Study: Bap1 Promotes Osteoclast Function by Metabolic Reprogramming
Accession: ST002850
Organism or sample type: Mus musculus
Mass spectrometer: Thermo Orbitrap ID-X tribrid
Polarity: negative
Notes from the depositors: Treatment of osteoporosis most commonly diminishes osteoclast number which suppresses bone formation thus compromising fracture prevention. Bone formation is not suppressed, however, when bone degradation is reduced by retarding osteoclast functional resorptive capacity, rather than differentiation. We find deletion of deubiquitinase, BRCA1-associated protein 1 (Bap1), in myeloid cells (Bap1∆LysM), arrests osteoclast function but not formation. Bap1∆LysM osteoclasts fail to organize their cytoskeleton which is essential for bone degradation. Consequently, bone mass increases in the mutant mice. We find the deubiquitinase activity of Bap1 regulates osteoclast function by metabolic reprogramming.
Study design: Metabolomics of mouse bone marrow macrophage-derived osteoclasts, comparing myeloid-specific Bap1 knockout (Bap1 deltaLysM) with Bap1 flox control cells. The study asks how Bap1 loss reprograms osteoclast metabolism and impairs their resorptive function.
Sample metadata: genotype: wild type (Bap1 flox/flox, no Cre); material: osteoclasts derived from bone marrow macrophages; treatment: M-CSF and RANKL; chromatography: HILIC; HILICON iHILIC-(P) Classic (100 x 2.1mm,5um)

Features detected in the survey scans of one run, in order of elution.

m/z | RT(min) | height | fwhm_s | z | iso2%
87.009 | 13.37 | 2.0e4 | 17 | - | -
101.024 | 13.37 | 1.8e4 | 31 | - | -
82.041 | 13.37 | 1.1e4 | 35 | - | -
159.031 | 13.37 | 1.5e3 | 92 | - | -
494.844 | 13.37 | 1.5e3 | 141 | - | -
99.020 | 13.40 | 2.2e4 | 12 | - | -
97.041 | 13.40 | 9.4e3 | 37 | - | -
202.079 | 13.40 | 1.4e3 | 79 | - | -
173.118 | 13.40 | 1.2e3 | 122 | - | -
91.024 | 13.44 | 1.6e3 | 23 | - | -
141.056 | 13.44 | 1.2e3 | 39 | - | -
101.024 | 13.47 | 1.7e4 | 10 | - | -
93.019 | 13.50 | 4.2e3 | 8 | - | -
130.041 | 13.50 | 2.7e3 | 83 | - | -
130.087 | 13.53 | 1.8e4 | 52 | - | -
115.051 | 13.53 | 1.0e4 | 27 | - | -
78.959 | 13.53 | 3.2e3 | 23 | - | -
146.036 | 13.53 | 1.3e3 | 86 | - | -
123.902 | 13.56 | 1.4e4 | 21 | - | -
111.020 | 13.56 | 9.3e3 | 152 | - | -
113.055 | 13.56 | 1.4e3 | 68 | - | -
172.063 | 13.60 | 1.4e3 | 13 | - | -
94.983 | 13.63 | 1.3e3 | 21 | - | -
114.936 | 13.66 | 5.2e3 | 23 | - | -
173.495 | 13.66 | 4.3e3 | 38 | - | -
179.057 | 13.66 | 1.4e3 | 50 | - | -
121.041 | 13.69 | 1.6e4 | 35 | - | -
91.030 | 13.69 | 1.3e4 | 35 | - | -
95.980 | 13.69 | 8.7e3 | 106 | - | -
93.019 | 13.69 | 4.2e3 | 12 | - | -
215.093 | 13.69 | 1.2e3 | 56 | - | -
111.020 | 13.72 | 7.2e3 | 10 | - | -
154.942 | 13.72 | 1.5e3 | 25 | - | -
145.052 | 13.72 | 1.3e3 | 89 | - | -
123.902 | 13.76 | 1.3e4 | 37 | - | -
96.977 | 13.76 | 5.2e3 | 25 | - | -
145.051 | 13.76 | 3.2e3 | 151 | - | -
99.009 | 13.76 | 1.6e3 | 85 | - | -
234.936 | 13.79 | 1.4e4 | 91 | - | -
200.953 | 13.79 | 4.0e3 | 157 | - | -
